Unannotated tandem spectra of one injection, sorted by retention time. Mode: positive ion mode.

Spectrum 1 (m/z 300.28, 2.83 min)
dominant:
300.28
minor:
122.75 140.15 141.96 174.64 223.09 226.04 241.00 241.10 241.98 244.97 257.98 261.74 262.96 263.04 264.14 266.41 277.49 278.65 280.24 281.11 284.41

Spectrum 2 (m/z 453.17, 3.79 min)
dominant:
453.17
trace:
106.07 123.08 139.00 158.97 218.06 246.06 247.13 252.94 283.09 285.37 295.19 314.03 325.44 358.58 373.84 384.98 388.87 407.38 414.25 429.07 447.20

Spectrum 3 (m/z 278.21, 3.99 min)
dominant:
278.21
minor:
59.07 86.12 109.11 133.06 149.02 180.95 188.97 195.93 197.03 204.15 204.89 210.99 220.95 228.21 238.09 249.12 249.62 252.96 257.99 260.46 276.20

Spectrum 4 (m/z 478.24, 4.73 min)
dominant:
478.23
minor:
288.94 306.93 331.21 363.45 403.21 428.16 475.33 476.29
trace:
152.14 158.93 175.09 223.20 240.23 262.92 316.90 410.07 419.10 424.18 431.86 434.90 459.28

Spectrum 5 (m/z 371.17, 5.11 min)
dominant:
371.16
minor:
166.52 199.10 215.99 235.13 249.24 281.41 292.93 293.06 293.21 293.92 322.98 326.11 329.06 329.17 340.18 344.10 345.92 346.22 347.19 349.10 370.86

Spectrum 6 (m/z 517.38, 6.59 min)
dominant:
517.37
minor:
60.11 187.10 248.09 251.09 271.22 291.16 297.23 359.22 401.21 404.86 405.14 415.54 420.18 445.39 452.18 463.51 465.98 470.87 477.20 497.98 509.62

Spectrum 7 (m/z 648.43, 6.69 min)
dominant:
648.42
minor:
296.18 393.23 394.23
trace:
140.35 155.08 193.11 222.14 278.17 288.92 306.18 385.18 392.84 423.97 444.80 446.28 447.91 486.83 504.81 506.86 584.12 589.80

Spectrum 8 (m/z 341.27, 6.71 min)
dominant:
341.27
minor:
70.81 111.04 133.06 151.21 197.15 207.10 214.38 219.17 249.88 254.94 255.09 275.94 289.18 295.16 317.16 318.93 320.89 323.23 339.25
trace:
341.51

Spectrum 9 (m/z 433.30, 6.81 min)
dominant:
433.29
minor:
141.05 190.23 215.09 226.95 235.13 268.14 303.18 316.61 322.91 334.23 348.11 349.08 350.89 373.82 386.92 403.87 410.05 414.13 417.81 430.32 433.21

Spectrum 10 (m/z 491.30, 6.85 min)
dominant:
491.30
minor:
169.05 181.10 232.93 264.13 265.14 320.20 335.89 362.17 384.17 391.21 401.17 408.91 415.03 425.12 427.15 439.70 442.19 446.03 458.70 465.08 491.03

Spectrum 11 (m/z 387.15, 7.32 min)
dominant:
307.22
minor:
128.91 136.30 190.97 242.25 259.11 287.31 293.13 307.27 308.22 317.89 318.17 325.20 325.33 327.06 347.22 349.18 384.20 385.19 385.39 387.15 387.32

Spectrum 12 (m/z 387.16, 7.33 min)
dominant:
307.22
minor:
96.69 99.99 181.93 197.06 263.16 267.16 274.15 289.21 291.11 306.49 308.23 310.23 319.56 325.32 327.74 329.48 335.55 336.00 366.87 387.15 387.26

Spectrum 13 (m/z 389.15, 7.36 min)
dominant:
307.22
minor:
72.22 149.03 185.06 197.06 207.16 239.10 308.23 379.64 387.15 387.25 388.99 389.15
trace:
89.65 161.74 179.34 208.34 226.95 238.01 252.60 275.19 389.22

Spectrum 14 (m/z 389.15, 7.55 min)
dominant:
307.23
major:
308.23
minor:
81.41 110.10 113.14 135.05 139.05 217.09 227.15 277.93 309.23 312.32 329.93 330.33 336.26 337.59 349.18 386.24 387.15 389.15 389.19
trace:
196.13

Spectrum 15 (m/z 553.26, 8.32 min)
dominant:
553.25
minor:
205.19 226.95 263.13 269.96 285.24 288.92 419.87 481.85 487.87 490.46 504.23 528.00 553.38
trace:
188.92 390.88 400.87 419.17 451.27 537.25 539.91 550.33

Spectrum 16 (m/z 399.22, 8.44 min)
dominant:
399.21
minor:
93.42 95.03 125.06 136.08 140.08 197.06 230.53 235.13 262.92 283.13 283.15 286.09 286.31 340.06 340.12 357.07 385.89 397.27 399.16
trace:
267.12 399.30

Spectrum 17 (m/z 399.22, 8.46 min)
dominant:
399.21
trace:
122.07 125.06 137.08 139.08 152.08 197.06 209.93 242.26 307.50 307.87 308.85 332.94 334.90 334.93 336.44 341.73 356.86 357.20 365.26 376.03 399.30

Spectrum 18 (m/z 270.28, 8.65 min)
dominant:
270.28
minor:
100.84 128.43 133.98 135.06 156.11 158.96 197.08 201.86 204.96 209.07 210.91 226.89 226.95 237.79 244.87

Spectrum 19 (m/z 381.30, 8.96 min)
dominant:
381.30
minor:
46.71 95.08 97.83 141.82 150.46 166.10 174.95 183.10 193.77 227.96 242.92 243.94 252.87 268.30 269.42 295.20 359.22 379.24 379.28 381.21 381.26

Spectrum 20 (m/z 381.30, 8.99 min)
dominant:
381.30
minor:
89.83 109.10 112.41 165.16 168.38 180.17 190.79 195.78 201.41 211.10 226.95 314.84 316.86 321.21 341.22 361.20 368.76 376.08 378.37 378.42 381.22

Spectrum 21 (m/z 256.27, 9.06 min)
dominant:
256.26
minor:
55.89 163.61 178.98 188.71 201.93 202.92 217.25 227.65 238.26 240.21 243.13 248.11 254.07

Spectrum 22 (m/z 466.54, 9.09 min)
dominant:
466.53
minor:
102.08 128.39 236.06 242.97 393.86 397.81 398.92 421.17 427.17 436.52 446.18 463.28 463.35 463.83 466.27 466.31 466.46

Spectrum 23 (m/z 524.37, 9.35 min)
dominant:
522.60 524.36
minor:
181.08 184.90 215.04 220.93 249.84 264.93 277.14 301.21 309.17 327.18 385.17 388.86 389.85 393.05 422.30 475.04 481.97 521.37 524.50 524.61

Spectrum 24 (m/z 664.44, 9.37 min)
dominant:
664.44
minor:
173.15 226.95 228.95 235.12 289.92 290.92 292.91 362.92 388.86 424.90 430.92 441.35 457.86 460.92 463.22 547.47 596.73 610.94 661.47 662.46 664.29

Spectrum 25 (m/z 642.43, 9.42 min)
dominant:
642.42
minor:
134.08 144.07 158.97 226.95 242.93 280.20 283.26 288.92 294.93 354.96 357.15 369.92 374.88 388.84 424.97 470.33 599.89 639.94 640.44 642.53 642.60

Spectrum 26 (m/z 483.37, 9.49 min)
dominant:
483.36
major:
480.55 481.55
minor:
135.05 183.07 227.95 238.88 284.81 314.18 323.13 325.56 351.83 382.02 387.72 413.85 419.81 462.88 463.35 480.83 481.26 481.35 483.30

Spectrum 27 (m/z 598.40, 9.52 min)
dominant:
598.40
minor:
226.95 236.96 298.19 588.91 594.38 595.91 596.43 598.26
trace:
293.10 440.86 492.88 503.16 508.21 566.89 580.04 584.90 587.40 587.92 595.29 595.47 596.60

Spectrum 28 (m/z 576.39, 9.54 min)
dominant:
576.38
major:
574.40
minor:
158.96 166.02 212.13 226.94 227.96 276.16 301.20 306.90 317.88 348.18 390.25 440.33 462.99 482.77 541.31 573.44 573.91 574.52 576.03 576.20

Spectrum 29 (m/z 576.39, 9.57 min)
dominant:
576.38
minor:
165.92 171.01 226.95 507.39 540.37 565.40 565.89 573.90 576.21
trace:
158.97 195.11 205.80 220.93 221.11 285.11 377.23 440.91 477.47 533.23 533.27 573.84

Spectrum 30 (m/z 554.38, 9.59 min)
dominant:
554.37
minor:
144.98 165.05 177.11 201.16 216.95 276.15 280.20 294.94 337.17 363.94 515.39 518.34 529.24 543.38 544.89 550.63 551.32 551.37 551.90 552.40 554.25

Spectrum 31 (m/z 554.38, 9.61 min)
dominant:
554.37
minor:
543.37 551.35 551.89 552.33 552.38 554.28
trace:
221.14 254.14 262.14 276.16 280.90 301.22 377.22 404.92 415.03 417.23 417.25 418.89 524.41 531.39 551.42

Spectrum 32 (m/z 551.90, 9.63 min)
dominant:
158.97 184.89 220.94 221.12 226.95 281.90 300.19 311.15 313.20 321.88 343.13 380.28 417.23 450.87 477.30 498.90 542.88 544.39 548.83 549.32 549.49 551.88

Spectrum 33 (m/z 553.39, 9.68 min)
dominant:
553.38
minor:
226.95 543.89 551.35 551.63 553.29
trace:
214.16 247.17 255.00 257.07 329.25 349.28 398.91 409.23 417.24 458.29 486.05 519.97 527.08 543.35 550.59 551.04

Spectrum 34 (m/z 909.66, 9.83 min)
dominant:
909.64
major:
226.95
minor:
158.96 211.45 216.93 239.54 281.15 362.92 382.26 407.19 430.92 453.21 468.91 534.74 566.90 634.89 702.86 737.18 770.85 771.90 819.57 840.57

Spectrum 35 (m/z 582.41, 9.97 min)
dominant:
582.40
minor:
111.22 153.03 158.97 176.03 226.95 235.13 242.92 254.29 311.22 360.27 379.92 431.91 444.87 446.89 447.11 447.90 470.18 533.23 547.85 580.62 582.29

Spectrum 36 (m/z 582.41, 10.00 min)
dominant:
582.40
minor:
108.08 216.92 243.18 258.43 272.19 272.69 308.30 413.27 444.87 446.71 446.89 454.30 464.53 510.41 510.56 546.74 573.44 579.89 580.30 582.32 582.78

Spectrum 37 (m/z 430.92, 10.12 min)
dominant:
226.95
minor:
61.21 104.02 146.98 158.96 175.96 184.89 192.55 226.22 293.21 294.93 295.94 296.95 312.30 320.86 321.16 351.21 362.93 428.22 428.34 429.31

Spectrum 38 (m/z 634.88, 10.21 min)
dominant:
226.95 362.93
major:
430.91
minor:
107.69 131.08 149.31 158.96 190.98 227.95 263.12 272.71 284.89 294.94 355.29 375.34 431.93 498.91 500.98 599.40 602.86 632.46 634.78

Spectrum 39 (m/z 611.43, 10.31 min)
dominant:
611.42
minor:
173.15 185.14 226.95 238.91 239.12 277.93 282.32 283.27 336.92 471.06 501.31 524.82 540.36 576.37 611.51 611.65 611.69
trace:
254.99 448.33 548.42 576.89

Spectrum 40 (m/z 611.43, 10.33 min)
dominant:
611.42
minor:
252.88 609.45
trace:
156.95 158.96 200.96 215.15 228.96 243.18 243.67 259.17 292.16 330.75 482.79 498.89 576.39 576.65 577.91 608.76 609.67 611.30 611.58

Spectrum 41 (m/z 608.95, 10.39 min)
dominant:
250.14 283.26 336.93 606.36 608.94
major:
135.00 157.08 174.15 200.95 205.00 227.96 262.17 271.99 273.11 330.24 386.18 428.26 456.90 569.69 600.93 608.76 609.10

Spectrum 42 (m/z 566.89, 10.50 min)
dominant:
226.95 362.93 430.91
major:
158.96 294.94
minor:
165.16 171.63 177.13 214.16 227.96 228.97 295.94 296.95 363.94 404.27 431.92 453.29 482.15 498.90 564.63 566.61 567.27

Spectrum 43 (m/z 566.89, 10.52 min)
dominant:
226.95
major:
362.93 430.92
minor:
135.00 158.96 159.97 160.96 183.42 227.96 240.09 240.27 260.04 278.42 294.94 305.22 326.90 353.12 393.29 476.97 497.12 532.35 564.59

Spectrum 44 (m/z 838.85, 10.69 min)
dominant:
226.95
minor:
158.96 160.96 227.95 228.95 243.94 294.94 299.10 301.17 362.93 430.92 494.57 498.90 566.89 621.86 631.88 634.88 638.84 702.86 807.90 838.55 838.84

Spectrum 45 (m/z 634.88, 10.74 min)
dominant:
158.96 226.95 362.93
major:
430.91
minor:
71.70 115.11 119.16 169.93 179.15 221.65 237.15 248.27 272.19 363.02 431.92 498.89 536.60 566.89 588.44 609.43 632.45 634.54

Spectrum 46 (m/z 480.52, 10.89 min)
dominant:
480.51 480.54
minor:
87.49 158.97 181.08 226.95 228.23 228.27 243.94 254.29 256.26 264.93 269.12 284.30 284.85 312.32 312.64 314.33 383.13 432.16 477.34 480.32

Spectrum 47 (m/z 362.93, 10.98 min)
dominant:
226.95
major:
158.96
minor:
228.96 361.15 361.23 363.25
trace:
60.47 84.15 95.62 141.61 160.96 205.23 263.13 311.07 345.25 362.69 363.17

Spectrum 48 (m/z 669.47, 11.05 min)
dominant:
669.47
minor:
158.97 226.95 430.91
trace:
159.97 179.03 207.10 243.95 258.90 294.94 362.92 434.85 498.91 566.90 575.94 595.54 665.25 666.99 667.40 667.50 669.59 669.70

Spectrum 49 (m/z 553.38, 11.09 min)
dominant:
497.28
major:
498.28
minor:
57.35 135.05 169.04 236.14 256.26 282.32 285.04 407.29 420.88 441.22 450.32 492.56 499.29 505.35 543.38 550.62 551.35 551.80 553.39 553.62

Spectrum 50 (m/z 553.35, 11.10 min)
dominant:
497.28
major:
498.28
minor:
282.31 441.22 499.29 550.63 553.38 553.61
trace:
551.63

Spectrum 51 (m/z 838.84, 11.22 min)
dominant:
226.95
major:
362.92 430.91 566.89 702.86
minor:
137.05 158.96 227.96 228.21 228.96 294.94 362.76 363.92 453.21 462.48 498.91 521.98 567.89 634.88 770.84 771.47 838.85

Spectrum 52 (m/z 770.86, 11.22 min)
dominant:
226.95
major:
158.96 362.93 430.91 498.90
minor:
144.36 161.01 211.05 227.96 283.82 297.00 308.31 336.93 431.92 441.26 473.83 499.90 566.89 606.43 634.87 702.86 770.84

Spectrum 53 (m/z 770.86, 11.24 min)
dominant:
226.95 430.91 498.90
major:
158.96 362.93 566.89
minor:
101.76 259.92 263.12 279.09 301.17 376.47 397.19 437.19 501.37 535.41 634.88 635.95 636.88 702.87 738.98 770.86

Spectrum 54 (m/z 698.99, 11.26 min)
dominant:
226.95
major:
158.96 430.92 566.89
minor:
89.47 132.99 135.00 146.12 185.13 311.93 356.97 362.92 419.27 430.98 481.31 488.88 497.94 498.90 634.88 669.49 696.48 698.99

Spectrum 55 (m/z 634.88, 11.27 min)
dominant:
226.95 362.93 430.91
major:
158.96
minor:
109.87 125.73 141.14 143.12 187.47 217.70 226.06 227.95 294.94 364.93 432.92 441.27 491.39 498.91 508.89 566.90 631.43 634.54

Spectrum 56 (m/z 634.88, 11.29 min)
dominant:
226.95 362.93 430.92
major:
158.96 498.90
minor:
90.98 214.15 219.14 228.96 294.94 296.96 351.92 363.93 401.95 431.92 432.92 482.55 566.89 631.42 631.56 632.45 634.51

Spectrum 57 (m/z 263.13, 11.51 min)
dominant:
261.13 263.13
minor:
129.98 174.06 180.98 183.83 238.88 261.19 263.16 263.20 263.32

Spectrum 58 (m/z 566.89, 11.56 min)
dominant:
227.01 363.01 431.01
major:
159.00 295.01
minor:
157.26 171.76 204.57 230.99 240.33 296.02 335.35 339.25 351.27 365.02 499.02 512.72 522.68 523.69 564.73 566.76 567.02

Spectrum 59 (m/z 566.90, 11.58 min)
dominant:
227.01 363.01
major:
159.00 431.02
minor:
50.42 66.57 67.77 228.01 295.01 296.01 363.06 364.02 432.02 499.02 522.68 523.55 564.73 566.65 566.76
trace:
181.12 214.71 530.93

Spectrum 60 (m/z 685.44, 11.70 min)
dominant:
685.44

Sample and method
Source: Cyanobacteria
Acquired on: maXis
Study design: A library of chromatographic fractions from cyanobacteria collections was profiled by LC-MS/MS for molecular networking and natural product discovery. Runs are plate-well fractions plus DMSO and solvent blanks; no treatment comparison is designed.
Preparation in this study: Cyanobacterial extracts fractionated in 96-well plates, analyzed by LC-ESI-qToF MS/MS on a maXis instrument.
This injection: method: LC-ESI-qToF MS/MS, maXis
Data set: Cyanobacteria
